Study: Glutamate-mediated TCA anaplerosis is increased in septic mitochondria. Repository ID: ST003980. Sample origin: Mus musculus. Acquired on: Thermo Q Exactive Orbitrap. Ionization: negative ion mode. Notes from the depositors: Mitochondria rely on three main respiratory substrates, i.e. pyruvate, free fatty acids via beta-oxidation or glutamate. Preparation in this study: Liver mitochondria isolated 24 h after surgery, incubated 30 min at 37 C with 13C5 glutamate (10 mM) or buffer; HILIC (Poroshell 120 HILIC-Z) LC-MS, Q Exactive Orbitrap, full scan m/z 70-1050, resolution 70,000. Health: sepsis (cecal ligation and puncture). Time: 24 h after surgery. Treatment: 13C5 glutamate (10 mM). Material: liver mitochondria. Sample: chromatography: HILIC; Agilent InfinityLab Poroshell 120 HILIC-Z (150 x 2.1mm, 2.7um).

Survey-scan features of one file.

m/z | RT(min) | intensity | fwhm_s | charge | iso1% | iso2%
89.025 | 13.96 | 1.1e6 | 243 | - | - | -
116.929 | 13.96 | 5.2e5 | 238 | - | - | -
164.890 | 13.96 | 3.4e5 | 22 | - | - | -
119.035 | 13.96 | 3.2e5 | 12 | - | - | -
99.009 | 13.96 | 3.2e5 | 257 | - | - | -
143.072 | 13.96 | 2.9e5 | 237 | - | - | -
127.040 | 13.96 | 2.9e5 | 19 | - | - | -
162.894 | 13.96 | 2.0e5 | 21 | - | - | -
330.168 | 13.97 | 2.4e5 | 11 | 1 | 16 | -
819.206 | 14.00 | 2.6e5 | 15 | 1 | 32 | -
217.004 | 14.01 | 1.4e6 | 21 | - | - | -
439.067 | 14.01 | 1.3e6 | 12 | 1 | 16 | -
521.069 | 14.01 | 3.2e5 | 18 | 1 | 21 | -
421.077 | 14.01 | 2.0e5 | 11 | - | - | -
379.127 | 14.02 | 2.2e5 | 4 | 1 | 26 | -
399.048 | 14.03 | 6.4e5 | 7 | 1 | 11 | -
142.051 | 14.03 | 3.0e5 | 14 | - | - | -
214.182 | 14.04 | 2.7e6 | 8 | - | - | -
272.058 | 14.05 | 2.1e5 | 9 | - | - | -
189.009 | 14.07 | 2.4e5 | 20 | - | - | -
131.035 | 14.09 | 6.5e5 | 29 | - | - | -
145.087 | 14.10 | 1.6e6 | 8 | 1 | 8 | -
119.035 | 14.10 | 2.8e5 | 7 | - | - | -
103.040 | 14.12 | 4.9e6 | 2 | - | - | -
96.960 | 14.12 | 3.5e6 | 9 | - | - | -
133.015 | 14.12 | 3.4e6 | 4 | - | - | -
189.065 | 14.12 | 1.0e6 | 2 | - | - | -
432.060 | 14.12 | 4.9e5 | 11 | 1 | 12 | -
151.063 | 14.12 | 3.5e5 | 24 | - | - | -
139.007 | 14.12 | 3.2e5 | 11 | - | - | -
227.091 | 14.13 | 2.1e5 | 26 | - | - | -
137.028 | 14.14 | 1.9e6 | 4 | - | - | -
344.184 | 14.14 | 3.8e5 | 11 | 1 | 18 | -
169.049 | 14.15 | 5.2e5 | 60 | - | - | -
433.057 | 14.16 | 1.0e6 | 14 | 1 | 16 | -
137.028 | 14.20 | 2.7e6 | 7 | - | - | -
115.004 | 14.20 | 5.1e5 | 10 | - | - | -
223.021 | 14.21 | 1.5e6 | 192 | - | - | -
129.020 | 14.24 | 1.7e6 | 8 | 1 | 5 | -
85.030 | 14.24 | 5.8e5 | 11 | - | - | -
119.035 | 14.24 | 2.7e5 | 4 | - | - | -
330.205 | 14.29 | 2.4e5 | 13 | 1 | 20 | -
279.100 | 14.30 | 4.1e6 | 11 | 1 | 14 | 1
152.047 | 14.30 | 8.3e5 | 8 | - | - | -
147.030 | 14.31 | 5.4e5 | 16 | 1 | 6 | -
96.960 | 14.33 | 4.4e6 | 4 | - | - | -
185.044 | 14.35 | 8.4e5 | 183 | - | - | -
151.063 | 14.35 | 2.7e5 | 4 | - | - | -
181.010 | 14.36 | 5.5e5 | 170 | - | - | -
305.024 | 14.36 | 4.9e5 | 189 | - | - | -
316.189 | 14.36 | 3.9e5 | 10 | 1 | 15 | -
214.182 | 14.39 | 2.6e6 | 15 | - | - | -
161.082 | 14.40 | 3.5e5 | 24 | - | - | -
320.163 | 14.40 | 3.0e5 | 10 | 1 | 16 | -
139.007 | 14.41 | 3.9e5 | 14 | - | - | -
99.007 | 14.41 | 3.7e5 | 183 | - | - | -
119.035 | 14.41 | 2.7e5 | 10 | - | - | -
96.960 | 14.42 | 4.9e6 | 3 | - | - | -
341.110 | 14.42 | 2.1e5 | 82 | - | - | -
161.046 | 14.44 | 4.0e5 | 18 | - | - | -
119.035 | 14.44 | 2.5e5 | 8 | - | - | -
330.168 | 14.45 | 3.5e5 | 12 | - | - | -
214.182 | 14.46 | 2.7e6 | 11 | - | - | -
293.115 | 14.47 | 3.8e6 | 4 | - | - | -
293.152 | 14.47 | 1.3e6 | 4 | - | - | -
188.057 | 14.50 | 1.4e6 | 2 | - | - | -
565.050 | 14.50 | 1.1e6 | 10 | 1 | 16 | 5
315.097 | 14.51 | 1.2e6 | 9 | 1 | 17 | -
587.032 | 14.51 | 3.7e5 | 10 | 1 | 17 | -
397.101 | 14.51 | 2.0e5 | 9 | - | - | -
293.115 | 14.52 | 4.9e6 | 7 | 1 | 14 | 1
261.089 | 14.53 | 9.8e5 | 10 | 1 | 15 | -
301.082 | 14.53 | 9.3e5 | 10 | - | - | -
188.057 | 14.54 | 2.6e6 | 2 | - | - | -
164.072 | 14.55 | 3.3e5 | 11 | - | - | -
344.220 | 14.55 | 2.9e5 | 20 | 1 | 17 | -
193.074 | 14.56 | 7.4e5 | 8 | - | - | -
128.036 | 14.56 | 5.5e5 | 12 | - | - | -
94.981 | 14.56 | 2.7e5 | 178 | - | - | -
151.063 | 14.56 | 2.6e5 | 10 | - | - | -
346.057 | 14.56 | 2.4e5 | 10 | - | - | -
315.134 | 14.57 | 7.4e5 | 11 | - | - | -
302.152 | 14.58 | 8.0e5 | 13 | 1 | 18 | -
210.039 | 14.58 | 3.8e5 | 10 | - | - | -
375.155 | 14.59 | 5.5e5 | 11 | 1 | 17 | -
628.058 | 14.59 | 2.7e5 | 8 | 1 | 22 | -
189.060 | 14.59 | 2.4e5 | 8 | - | - | -
606.076 | 14.60 | 1.6e6 | 8 | 1 | 17 | 4
318.111 | 14.60 | 4.8e5 | 9 | 1 | 17 | -
144.067 | 14.60 | 3.8e5 | 18 | - | - | -
119.035 | 14.60 | 3.0e5 | 6 | - | - | -
167.033 | 14.62 | 4.8e5 | 15 | - | - | -
214.182 | 14.63 | 2.6e6 | 4 | - | - | -
145.051 | 14.64 | 9.6e5 | 15 | 1 | 6 | -
166.997 | 14.68 | 2.7e5 | 4 | - | - | -
105.038 | 14.69 | 9.3e5 | 60 | - | - | -
214.182 | 14.70 | 2.6e6 | 3 | - | - | -
151.063 | 14.70 | 2.3e5 | 14 | - | - | -
150.031 | 14.74 | 3.3e6 | 4 | - | - | -
205.074 | 14.74 | 6.7e5 | 9 | - | - | -
105.038 | 14.75 | 1.7e6 | 13 | - | - | -
172.014 | 14.78 | 9.9e5 | 10 | - | - | -
254.017 | 14.78 | 3.5e5 | 8 | - | - | -
293.115 | 14.83 | 4.7e6 | 11 | 1 | 15 | -
298.132 | 14.83 | 8.9e5 | 10 | 1 | 8 | -
166.997 | 14.84 | 4.1e5 | 10 | - | - | -
145.015 | 14.86 | 1.7e6 | 18 | - | - | -
101.025 | 14.86 | 1.4e6 | 199 | 1 | 4 | -
267.082 | 14.86 | 2.0e5 | 20 | - | - | -
186.114 | 14.89 | 3.8e5 | 33 | - | - | -
151.063 | 14.92 | 2.1e5 | 5 | - | - | -
332.126 | 14.93 | 3.4e5 | 8 | 1 | 18 | -
119.035 | 14.99 | 2.7e5 | 3 | - | - | -
261.129 | 15.02 | 3.7e6 | 18 | 1 | 12 | -
151.063 | 15.04 | 2.2e5 | 18 | - | - | -
343.132 | 15.04 | 2.7e5 | 16 | - | - | -
307.167 | 15.05 | 2.7e5 | 18 | 1 | 20 | -
245.079 | 15.08 | 7.2e5 | 9 | 1 | 12 | -
119.035 | 15.09 | 3.0e5 | 7 | - | - | -
264.111 | 15.11 | 2.6e5 | 10 | - | - | -
360.179 | 15.11 | 2.2e5 | 11 | 1 | 20 | -
259.095 | 15.13 | 1.3e6 | 9 | - | - | -
238.892 | 15.14 | 3.0e5 | 28 | - | - | -
98.956 | 15.17 | 9.1e5 | 29 | - | - | -
178.964 | 15.17 | 4.8e5 | 32 | - | - | -
282.949 | 15.17 | 3.6e5 | 63 | - | - | -
260.874 | 15.17 | 3.6e5 | 30 | - | - | -
336.860 | 15.17 | 3.1e5 | 24 | - | - | -
119.035 | 15.17 | 2.5e5 | 4 | - | - | -
200.946 | 15.18 | 1.2e6 | 60 | - | - | -
216.910 | 15.18 | 1.1e6 | 26 | - | - | -
115.040 | 15.18 | 7.4e5 | 58 | - | - | -
88.988 | 15.18 | 7.2e5 | 19 | - | - | -
118.942 | 15.18 | 5.1e5 | 29 | - | - | -
205.036 | 15.18 | 3.0e5 | 21 | - | - | -
358.842 | 15.18 | 2.1e5 | 26 | - | - | -
194.928 | 15.19 | 3.4e5 | 14 | - | - | -
344.220 | 15.19 | 2.2e5 | 17 | - | - | -
119.035 | 15.22 | 2.2e5 | 2 | - | - | -
148.953 | 15.23 | 1.9e6 | 5 | - | - | -
131.072 | 15.27 | 1.1e6 | 21 | - | - | -
119.035 | 15.27 | 2.7e5 | 6 | - | - | -
429.237 | 15.27 | 2.5e5 | 10 | 1 | 21 | -
382.102 | 15.28 | 1.4e6 | 9 | 1 | 16 | -
113.022 | 15.28 | 9.1e5 | 185 | 1 | 4 | -
214.182 | 15.29 | 3.0e6 | 169 | - | - | -
296.185 | 15.29 | 2.2e5 | 119 | - | - | -
213.075 | 15.29 | 2.0e5 | 20 | - | - | -
264.144 | 15.34 | 1.6e6 | 15 | 1 | 3 | -
345.144 | 15.34 | 7.4e5 | 15 | 1 | 18 | -
332.126 | 15.35 | 1.3e6 | 10 | 1 | 17 | -
265.084 | 15.37 | 6.2e5 | 9 | 1 | 13 | -
354.108 | 15.37 | 2.3e5 | 8 | 1 | 18 | -
119.035 | 15.39 | 2.9e5 | 4 | - | - | -
318.111 | 15.44 | 7.0e5 | 10 | 1 | 15 | -
144.046 | 15.44 | 2.0e5 | 41 | - | - | -
119.035 | 15.50 | 2.7e5 | 8 | - | - | -
148.953 | 15.51 | 3.4e6 | 8 | 1 | 1 | 5
280.160 | 15.51 | 1.2e6 | 34 | 1 | 14 | -
357.090 | 15.51 | 6.3e5 | 11 | 1 | 12 | 6
159.067 | 15.51 | 3.4e5 | 17 | - | - | -
558.067 | 15.55 | 1.3e6 | 9 | 1 | 15 | 3
580.048 | 15.55 | 3.3e5 | 10 | 1 | 19 | -
119.035 | 15.59 | 2.9e5 | 6 | - | - | -
379.137 | 15.61 | 6.9e5 | 9 | 1 | 14 | -
560.001 | 15.61 | 2.5e5 | 13 | - | - | -
462.034 | 15.63 | 8.9e5 | 12 | 1 | 17 | 43
538.019 | 15.63 | 2.6e5 | 13 | 1 | 18 | 45
145.087 | 15.66 | 3.1e6 | 12 | - | - | -
119.035 | 15.70 | 2.9e5 | 7 | - | - | -
103.040 | 15.71 | 4.9e6 | 4 | - | - | -
151.063 | 15.72 | 2.2e5 | 4 | - | - | -
145.087 | 15.73 | 5.0e6 | 8 | - | - | -
129.092 | 15.76 | 1.3e6 | 16 | 1 | 8 | -
201.026 | 15.76 | 1.2e6 | 219 | - | - | -
127.015 | 15.76 | 1.1e6 | 146 | - | - | -
173.082 | 15.76 | 1.1e6 | 38 | - | - | -
127.002 | 15.76 | 8.5e5 | 199 | - | - | -
283.030 | 15.76 | 2.4e5 | 206 | - | - | -
177.041 | 15.77 | 4.2e5 | 21 | - | - | -
246.982 | 15.79 | 3.3e5 | 115 | - | - | -
263.014 | 15.80 | 2.6e5 | 120 | - | - | -
255.086 | 15.81 | 2.7e5 | 19 | - | - | -
119.035 | 15.81 | 2.3e5 | 3 | - | - | -
103.040 | 15.86 | 4.8e6 | 4 | - | - | -
333.114 | 15.86 | 9.3e5 | 11 | 1 | 14 | -
156.895 | 15.86 | 2.4e5 | 23 | - | - | -
164.890 | 15.86 | 2.0e5 | 24 | - | - | -
338.131 | 15.87 | 3.2e5 | 11 | 1 | 10 | -
159.894 | 15.87 | 2.8e5 | 23 | - | - | -
103.040 | 15.88 | 4.6e6 | 4 | - | - | -
160.893 | 15.88 | 2.6e5 | 24 | - | - | -
162.894 | 15.89 | 4.3e5 | 23 | - | - | -
119.035 | 15.93 | 2.4e5 | 10 | - | - | -
103.040 | 15.94 | 4.5e6 | 2 | - | - | -
161.082 | 16.01 | 3.8e5 | 20 | - | - | -
119.035 | 16.05 | 2.4e5 | 6 | - | - | -
175.098 | 16.07 | 3.8e6 | 13 | - | - | -
371.231 | 16.08 | 2.1e5 | 13 | 1 | 19 | -
328.225 | 16.11 | 2.7e5 | 14 | 1 | 19 | -
